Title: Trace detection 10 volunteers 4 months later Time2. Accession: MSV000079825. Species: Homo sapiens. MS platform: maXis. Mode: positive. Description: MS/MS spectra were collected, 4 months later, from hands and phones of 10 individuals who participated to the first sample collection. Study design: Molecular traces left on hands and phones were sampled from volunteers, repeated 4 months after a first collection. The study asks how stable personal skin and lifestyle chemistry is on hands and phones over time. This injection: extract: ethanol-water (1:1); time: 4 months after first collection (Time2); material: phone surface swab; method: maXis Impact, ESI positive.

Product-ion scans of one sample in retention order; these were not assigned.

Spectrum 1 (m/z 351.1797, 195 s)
+++ (above 30% of base peak): [349.1666, 351.1780]
++ (5-30%): [99.0402, 99.0798, 121.0664, 129.0916, 141.0752, 175.1420, 178.0990, 183.1020, 193.0767, 197.0811, 203.0913, 228.0949, 233.1603, 234.8957, 236.0349, 237.1093, 251.1177, 264.1224, 268.0990, 275.0623, 292.0175, 301.0580, 306.0685, 309.0422, 310.0857, 314.1043, 321.1805, 331.1907, 333.1674, 334.2130, 335.1543, 335.2231, 349.1298, 349.1880]

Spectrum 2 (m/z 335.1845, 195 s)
+++ (above 30% of base peak): [142.0508, 335.1820]
++ (5-30%): [123.0850, 135.0817, 179.0298, 181.0862, 185.0986, 205.0787, 209.1227, 210.0562, 215.1577, 219.0813, 219.1138, 227.0681, 235.1093, 264.7762, 265.0515, 265.0807, 267.1162, 272.2026, 274.0400, 279.1205, 289.1406, 291.1542, 295.1684, 295.8663, 301.1616, 305.1639, 313.1188, 315.1952, 317.2124, 326.0711, 327.0781, 332.1293, 333.1658, 333.2147]

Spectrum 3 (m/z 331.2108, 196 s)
+++ (above 30% of base peak): [331.2083]
++ (5-30%): [91.0499, 116.0564, 128.0737, 188.1489, 205.1241, 207.1328, 219.0989, 220.1164, 221.1421, 237.1428, 248.1115, 257.0832, 266.1565, 287.1371, 295.1555, 315.1570]
+ (below 5%): [137.0596, 153.0631, 155.0616, 159.1023, 163.1112, 165.0896, 167.0733, 171.1015, 194.0640, 234.1549, 281.1722, 287.1134, 289.0794, 289.2182, 294.1671, 305.0941, 327.1895, 329.1074, 329.2008]

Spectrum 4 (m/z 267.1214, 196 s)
+++ (above 30% of base peak): [267.1218]
++ (5-30%): [91.0119, 95.0855, 110.1098, 113.1038, 125.0957, 127.0802, 127.1138, 133.1134, 137.0829, 145.0600, 145.1055, 146.1093, 152.1019, 155.0492, 163.1137, 173.0917, 176.1468, 185.1286, 195.0606, 203.1706, 204.0566, 205.1246, 207.0984, 210.1224, 217.0914, 219.0016, 220.0898, 221.1629, 222.1584, 233.1480, 236.0761, 246.9983, 249.1409, 250.1202, 250.1581]

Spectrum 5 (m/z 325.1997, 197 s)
+++ (above 30% of base peak): [85.0670, 95.0835, 107.0860, 111.0453, 115.0701, 121.0641, 127.0802, 153.0582, 155.9898, 184.0008, 191.1115, 193.0838, 193.1225, 193.9919, 201.1050, 211.0639, 227.1104, 229.0756, 229.1600, 237.0810, 248.1287, 254.0321, 260.0465, 265.1939, 268.2792, 269.1888, 281.1155, 282.0573, 285.0802, 285.2700, 289.1099, 297.1100, 301.0673, 307.1872, 309.2011, 323.1804]

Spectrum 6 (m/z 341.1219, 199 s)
+++ (above 30% of base peak): [341.1200]
++ (5-30%): [173.0840, 181.0480]
+ (below 5%): [83.0616, 105.0283, 111.0453, 137.0992, 141.0539, 149.0954, 155.0715, 161.0942, 162.0733, 163.0782, 163.1214, 169.0461, 170.0591, 174.0847, 182.0568, 195.0615, 213.0719, 226.1242, 228.1098, 235.0939, 243.1258, 259.0462, 268.1514, 278.2001, 283.0777, 303.1887, 321.1272, 321.1735, 323.1844, 325.1013, 339.1790, 339.2301, 339.2687]

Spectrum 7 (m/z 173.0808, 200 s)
+++ (above 30% of base peak): [132.0022, 173.0806]
++ (5-30%): [96.0915, 109.1004, 110.1036, 111.0443, 115.9835, 125.0890, 129.0531, 131.9290, 133.0354, 143.0273, 147.0684, 150.0129, 151.0239, 151.8688, 154.9600, 155.0693, 155.1082, 163.0731]

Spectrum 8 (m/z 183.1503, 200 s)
+++ (above 30% of base peak): [156.1376, 183.1494]
++ (5-30%): [84.9606, 85.0680, 96.0935, 99.9653, 105.0732, 109.1036, 115.9622, 123.0430, 140.9500, 141.9583, 141.9797, 143.0964, 147.0950, 155.0716, 155.1137, 157.1386, 159.0322, 159.9848, 161.0615, 161.9695, 165.0871, 166.0834, 167.1057, 168.0564, 169.1262]
+ (below 5%): [119.0906, 126.9703, 155.8831, 164.0072]

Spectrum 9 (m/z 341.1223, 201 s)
+++ (above 30% of base peak): [181.0497, 341.1202]
++ (5-30%): [105.0671, 109.0641, 111.0790, 112.0839, 123.0806, 129.0532, 137.0690, 140.0488, 143.0988, 151.0802, 153.0928, 155.0744, 157.1080, 162.0379, 163.0748, 173.0795, 177.0038, 195.0625, 205.1556, 207.0299, 220.0309, 220.1342, 225.1857, 241.0729, 253.0752, 257.0770, 267.1943, 291.0728, 293.0420, 311.0888, 322.0335, 323.1865, 325.0970, 338.7010]

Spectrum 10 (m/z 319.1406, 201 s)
+++ (above 30% of base peak): [173.0809]
++ (5-30%): [76.0394, 98.1075, 101.0558, 111.0423, 119.0493, 129.0555, 145.1056, 151.0729, 155.0642, 156.0670, 161.1398, 167.0311, 172.0505, 172.1262, 173.0570, 174.0806, 189.1612, 191.0897, 191.1144, 199.1569, 207.1747, 215.1022, 250.0890, 251.0625, 280.1389, 281.1424, 282.2005, 297.1583, 298.1609, 299.1501, 300.1609, 300.2434, 301.1512, 317.1734, 319.1444]

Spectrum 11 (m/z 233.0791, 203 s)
+++ (above 30% of base peak): [233.0790]
++ (5-30%): [86.0962, 95.0486, 123.0761, 141.0822, 147.0853, 151.0777, 151.1119, 173.0851, 177.1758, 179.1069, 187.0994, 202.8757, 205.0158, 208.9355, 209.0477, 210.0762, 212.0858, 215.1254, 222.1021, 223.0582]
+ (below 5%): [107.0819, 191.0318, 193.0838, 198.1245, 213.1305, 214.1224, 227.2569]

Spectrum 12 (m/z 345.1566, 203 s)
+++ (above 30% of base peak): [155.0714, 173.0823, 345.1519]
++ (5-30%): [90.0613, 97.0615, 101.0186, 102.0675, 127.0802, 140.9877, 148.0596, 153.0558, 154.0521, 155.1087, 156.0759, 157.0829, 163.0761, 165.1254, 171.0832, 175.0418, 180.1579, 181.0523, 208.1337, 217.1026, 233.1875, 239.1237, 253.0782, 285.1810, 295.1818, 302.1638, 307.1626, 308.2727, 324.1045, 325.1049, 328.1946, 329.0930, 336.1563]

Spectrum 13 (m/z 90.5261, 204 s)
+++ (above 30% of base peak): [79.0177, 88.0237]
++ (5-30%): [83.8671, 89.0067]

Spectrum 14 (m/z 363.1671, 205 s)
+++ (above 30% of base peak): [173.0795, 217.1074]
++ (5-30%): [101.0566, 111.0408, 123.1246, 126.0524, 127.0756, 129.0598, 143.1201, 155.0718, 167.0726, 174.0840, 181.0838, 181.1342, 183.1064, 205.1284, 212.1060, 218.1178, 247.0429, 253.0876, 277.1105, 283.1077, 284.1299, 291.1947, 306.1657, 308.2195, 317.1376, 326.2264, 333.1285, 344.2422, 345.1558, 345.2183, 347.1621, 348.1940, 354.2324, 361.1893]

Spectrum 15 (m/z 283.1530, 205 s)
+++ (above 30% of base peak): [125.0645, 265.1516, 267.1290, 283.1500]
++ (5-30%): [97.0988, 99.0480, 99.1134, 100.0767, 107.0840, 115.0765, 120.0785, 125.0979, 146.8174, 153.0877, 157.0480, 161.1017, 163.1100, 165.1304, 171.1352, 177.1572, 181.0967, 183.0867, 189.1274, 195.0633, 197.0446, 198.0572, 202.1024, 224.0251, 239.0929, 239.1944, 247.1296, 247.1629, 247.2423, 250.0667, 264.1707, 271.1088]

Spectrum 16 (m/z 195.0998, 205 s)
+++ (above 30% of base peak): [195.0979]
++ (5-30%): [81.0712, 99.0500, 102.0152, 121.1144, 129.0237, 131.1050, 136.0757, 137.1015, 138.0398, 148.9909, 149.0954, 151.1143, 153.1616, 176.0728, 177.0566, 190.9849]

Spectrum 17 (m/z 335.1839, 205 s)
+++ (above 30% of base peak): [335.1828]
++ (5-30%): [95.0486, 105.0670, 109.0639, 119.0839, 131.0835, 147.1118, 154.0891, 155.1037, 156.1116, 163.0679, 173.0202, 184.0385, 191.0207, 193.0644, 206.1515, 210.0906, 213.1246, 217.1618, 221.0651, 228.0315, 243.1370, 243.8990, 255.1339, 263.0849, 268.1611, 275.1428, 281.0754, 283.1278, 291.1845, 293.1678, 299.0582, 300.1536, 307.0840, 316.1956, 333.1628]

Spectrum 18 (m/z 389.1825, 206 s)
+++ (above 30% of base peak): [155.0705, 389.1783]
++ (5-30%): [79.0412, 99.0381, 102.0635, 111.0465, 113.0551, 123.0606, 127.0712, 135.0423, 139.1129, 149.0209, 167.0710, 173.0805, 173.1092, 187.0694, 199.0994, 209.1218, 217.0709, 217.1100, 230.9440, 242.1213, 261.1292, 279.0837, 286.0724, 310.1135, 316.1001, 320.1574, 321.0590, 322.0797, 325.7583, 333.1926, 334.1851, 345.1645, 356.1679, 387.1926]

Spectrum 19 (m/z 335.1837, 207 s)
+++ (above 30% of base peak): [335.1847]
++ (5-30%): [93.0683, 111.1145, 125.9854, 137.0665, 137.0968, 151.0732, 156.0967, 161.0993, 167.0678, 179.0990, 221.0768, 222.1169, 223.1057, 225.1198, 228.0707, 233.1146, 248.1131, 249.1298, 250.1266, 256.1299, 256.1968, 269.0157, 275.1380, 288.1429, 291.0710, 292.0648, 304.1234, 304.1563, 310.0679, 319.2002, 322.1440, 325.7618, 332.3685, 333.1631, 333.2108]

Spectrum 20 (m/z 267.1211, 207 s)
+++ (above 30% of base peak): [267.1211]
++ (5-30%): [95.0971, 107.0881, 109.0661, 109.1056, 123.1102, 124.0517, 135.1163, 139.0355, 139.1317, 151.0557, 165.0947, 169.0511, 187.1157, 190.0510, 191.0950, 200.0874, 205.1954, 207.0698, 208.0619, 208.1279, 209.1254, 209.1513, 214.0816, 223.1353, 225.8490, 232.1311, 238.1154, 245.1096, 247.0452, 249.1074, 249.1460, 250.1423, 251.1443, 251.1758, 265.1518]

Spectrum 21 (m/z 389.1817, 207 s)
+++ (above 30% of base peak): [111.0432, 127.1116, 147.0804, 155.0701, 156.0793, 167.0723, 168.0769, 173.0817, 183.1379, 192.0785, 194.0557, 214.0933, 217.1058, 217.1124, 304.1667, 333.1636, 366.6670, 373.6934, 378.0882, 389.1827]
++ (5-30%): [179.0643, 205.1355, 213.0956, 214.0729, 222.0813, 265.1557, 269.1104, 271.1613, 283.0777, 289.0727, 297.1032, 320.0934, 329.1725, 332.1110, 359.1338, 372.1891]

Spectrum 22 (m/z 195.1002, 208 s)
+++ (above 30% of base peak): [195.0979]
++ (5-30%): [85.0633, 135.0793, 147.0418, 154.9674, 155.0740, 172.0556, 173.0333, 173.8957, 174.0742, 180.0938, 185.0985]

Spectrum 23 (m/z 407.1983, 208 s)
+++ (above 30% of base peak): [407.2001]
++ (5-30%): [121.1079, 133.0882, 139.0730, 148.0572, 155.0700, 165.0717, 173.0807, 177.0620, 178.0591, 179.0297, 194.1028, 197.0949, 207.0956, 218.1043, 223.1313, 244.1136, 245.0816, 247.1141, 249.1298, 252.0535, 268.1025, 317.1767, 318.8839, 327.0959, 328.2271, 330.0902, 341.0746, 357.0925, 361.4306, 373.2126, 389.1776, 392.2267, 397.1175, 405.1868, 405.2258]

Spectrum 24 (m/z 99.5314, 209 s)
+++ (above 30% of base peak): [78.9952, 79.0217, 97.0321]

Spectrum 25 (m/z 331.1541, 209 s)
+++ (above 30% of base peak): [137.0637, 151.0755, 167.0699, 227.1113, 283.1043, 287.1292, 295.1817]
++ (5-30%): [97.0223, 105.0303, 119.0448, 129.0666, 141.0491, 151.1069, 161.1295, 163.0755, 165.0905, 175.1523, 182.0755, 189.0864, 200.0930, 223.0753, 226.1570, 235.1365, 240.0847, 242.0833, 247.1734, 270.2214, 271.0969, 275.0223, 279.1168, 285.1185, 293.2066, 295.2261, 299.0650, 306.1029, 313.1381]

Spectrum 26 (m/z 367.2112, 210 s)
+++ (above 30% of base peak): [135.1163, 365.1935, 367.2081]
++ (5-30%): [83.0852, 101.0582, 137.0549, 137.0922, 143.1059, 153.0902, 163.0858, 166.1397, 167.0696, 171.1015, 177.0540, 177.0964, 186.1288, 196.1294, 207.0641, 208.1049, 209.1147, 221.1125, 233.1693, 245.1595, 246.0890, 253.1035, 259.0462, 267.1226, 279.1635, 293.1577, 320.1115, 330.1481, 332.1690, 333.1454, 334.2033, 349.2021, 349.2496]

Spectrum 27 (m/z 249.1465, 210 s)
+++ (above 30% of base peak): [249.1452]
++ (5-30%): [81.0712, 117.0813, 121.0641, 125.0534, 157.1054, 175.0998, 189.1330, 195.0550, 201.0401, 207.0899, 213.1073, 214.8686, 227.0739, 229.1088, 233.0811, 233.1614, 236.8487, 238.1307]
+ (below 5%): [141.1390, 238.8622]

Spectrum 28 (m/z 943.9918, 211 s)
+++ (above 30% of base peak): [260.0562, 943.9973]
++ (5-30%): [145.0600, 151.0679, 222.0754, 231.1013, 240.1651, 255.1531, 273.0688, 289.1708, 318.1628, 322.2119, 326.0852, 410.1075, 410.9906, 412.1292, 417.1381, 419.1933, 455.1000, 473.1238, 477.1148, 496.1458, 498.2626, 504.5863, 555.2043, 559.8848, 596.2025, 597.2283, 609.1938, 653.2079, 654.1950, 720.2524, 771.7101, 822.8010, 907.3300, 942.3353]

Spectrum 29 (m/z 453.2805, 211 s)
+++ (above 30% of base peak): [451.2308, 451.2683, 453.2794]
++ (5-30%): [98.0089, 127.1161, 150.1373, 159.0672, 167.1056, 173.0806, 176.1098, 195.0967, 206.1201, 209.1484, 210.1138, 217.1062, 217.1472, 218.1072, 231.1678, 243.1289, 251.1285, 258.0318, 258.1181, 261.1100, 271.1155, 294.1228, 301.1049, 313.1472, 329.1147, 331.1722, 331.2012, 361.1506, 374.1397, 415.2014, 433.1577, 433.2546, 436.2532]

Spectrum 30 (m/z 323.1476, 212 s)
+++ (above 30% of base peak): [323.1467]
++ (5-30%): [110.0639, 123.0518, 125.1024, 127.0757, 135.0863, 145.0983, 150.0667, 154.1210, 155.1483, 159.1174, 181.1209, 183.1056, 191.1198, 206.0744, 207.0870, 220.1400, 227.1699, 245.1938, 249.1110, 251.0770, 251.1427, 255.1277, 269.0746, 269.1170, 284.1435, 284.2576, 285.1475, 289.1878, 295.2195, 306.1415, 312.1039, 317.1165, 321.1703, 321.2516, 321.2980]

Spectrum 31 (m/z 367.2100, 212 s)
+++ (above 30% of base peak): [365.1877, 367.2099]
++ (5-30%): [95.0855, 101.0647, 113.1123, 125.0646, 125.0927, 147.0829, 155.0542, 161.1321, 167.1108, 171.1197, 180.0858, 181.0539, 181.0807, 181.0995, 183.1110, 189.0838, 192.0730, 194.0834, 201.1079, 221.1008, 225.1407, 251.0308, 251.1506, 270.1039, 274.1222, 279.1569, 319.1718, 325.1085, 325.1463, 331.2266, 340.0023, 347.1349, 349.1953, 365.1429]

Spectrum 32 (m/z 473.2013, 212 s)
+++ (above 30% of base peak): [473.2013]
++ (5-30%): [96.0915, 133.0928, 139.0707, 151.0386, 161.0589, 164.0862, 176.0412, 195.0967, 211.2114, 224.1117, 226.1542, 239.1361, 245.1284, 249.1589, 257.0992, 262.1562, 284.1133, 292.0955, 292.2043, 302.0808, 303.1229, 314.1641, 327.2471, 331.1143, 332.0530, 347.1774, 364.1030, 366.1451, 394.0814, 399.1149, 414.1114, 430.2508, 440.1945, 456.1409, 468.1975]

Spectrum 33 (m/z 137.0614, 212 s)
+++ (above 30% of base peak): [137.0606]
++ (5-30%): [94.0462, 107.0510, 109.0682, 119.0861, 122.0347]

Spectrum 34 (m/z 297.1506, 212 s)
+++ (above 30% of base peak): [95.0486, 96.0778, 99.8896, 105.0405, 145.0216, 157.1578, 160.9932, 170.0306, 174.0968, 177.0858, 186.0990, 205.1213, 211.0791, 211.1391, 235.0603, 236.0714, 237.0913, 237.1225, 246.1015, 255.0991, 266.1769, 269.0550, 269.0778, 275.2602, 277.0693, 279.1381, 297.1478]
++ (5-30%): [133.1020, 136.0851, 209.1197, 221.2221, 225.0903, 230.0376, 236.1693, 239.2561, 277.1819]

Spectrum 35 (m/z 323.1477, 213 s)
+++ (above 30% of base peak): [323.1470]
++ (5-30%): [251.1715, 305.1753, 321.1640]
+ (below 5%): [85.0285, 109.0682, 119.0818, 123.0761, 137.0643, 147.0781, 155.1037, 157.0431, 187.0559, 190.1361, 201.0063, 207.1329, 209.1168, 215.1021, 215.2276, 223.2009, 246.1608, 251.0876, 255.0737, 258.1821, 265.0919, 265.2491, 271.2335, 279.0971, 279.1935, 288.1937, 289.1827, 290.0800, 290.2312, 304.1876, 306.2007, 307.1861]

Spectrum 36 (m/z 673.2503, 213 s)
+++ (above 30% of base peak): [181.0506, 343.1023]
++ (5-30%): [123.0452, 151.0425, 152.0455, 153.0544, 182.0543, 184.0521, 199.0638, 255.0991, 265.1454, 299.1256, 311.1518, 313.0948, 313.1490, 323.1432, 331.1522, 338.0126, 343.1447, 344.1015, 349.1701, 377.1833, 383.1085, 409.1570, 422.1684, 445.2069, 447.1322, 455.1426, 506.1319, 511.1722, 549.1995, 593.0433, 635.2908, 654.3682, 655.2323, 669.4072]

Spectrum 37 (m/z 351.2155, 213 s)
+++ (above 30% of base peak): [233.1146, 251.1601, 312.1426, 334.1670, 349.1649, 351.2115]
++ (5-30%): [95.0836, 99.0560, 101.0567, 121.1014, 139.0754, 157.1254, 163.0833, 163.1138, 167.1159, 169.0692, 186.0230, 195.0995, 211.1320, 217.0739, 219.0223, 230.1100, 233.1541, 236.1479, 238.0847, 250.1172, 251.0655, 257.0673, 287.0966, 293.1339, 295.1545, 297.1890, 305.0838, 305.1290, 332.1183, 349.2089]

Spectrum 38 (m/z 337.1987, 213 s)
+++ (above 30% of base peak): [335.1821, 337.1991]
++ (5-30%): [96.0544, 97.0653, 107.0840, 111.0831, 117.0728, 135.0100, 141.0988, 149.0930, 153.1026, 157.0132, 161.0690, 171.0983, 179.0564, 183.1191, 195.0968, 196.1378, 219.1136, 220.1223, 226.0525, 227.1250, 235.1733, 243.0327, 256.0217, 281.0322, 291.1609, 298.1539, 301.1684, 302.1881, 303.1922, 306.1659, 308.1051, 309.9068, 321.2196, 328.1767]

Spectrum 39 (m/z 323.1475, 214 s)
+++ (above 30% of base peak): [323.1462]
++ (5-30%): [98.0937, 113.0573, 123.0806, 125.0557, 141.0918, 143.1059, 154.9427, 159.1024, 160.0351, 161.0564, 165.0897, 166.0654, 181.0540, 181.0861, 221.1630, 233.1147, 239.0900, 251.1559, 264.1220, 265.2557, 266.1056, 272.0668, 278.0575, 284.1134, 288.0688, 294.1912, 295.0418, 300.1092, 305.1766, 306.1933, 307.1963, 311.1203, 314.1149, 318.0707, 321.1705]

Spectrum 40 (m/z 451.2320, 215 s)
+++ (above 30% of base peak): [95.0487, 138.0260, 143.1107, 147.0781, 155.1013, 157.0980, 158.9644, 166.0961, 173.0674, 175.0762, 175.1078, 187.0750, 203.0884, 207.0986, 221.1364, 237.1127, 241.1532, 264.1353, 267.1032, 295.0602, 297.1754, 331.0866, 335.1815, 351.2114, 378.1426, 384.0246, 385.0822, 388.7229, 391.1975, 405.1077, 431.2242, 432.1769, 435.2688, 443.0638, 449.2131, 449.2565]
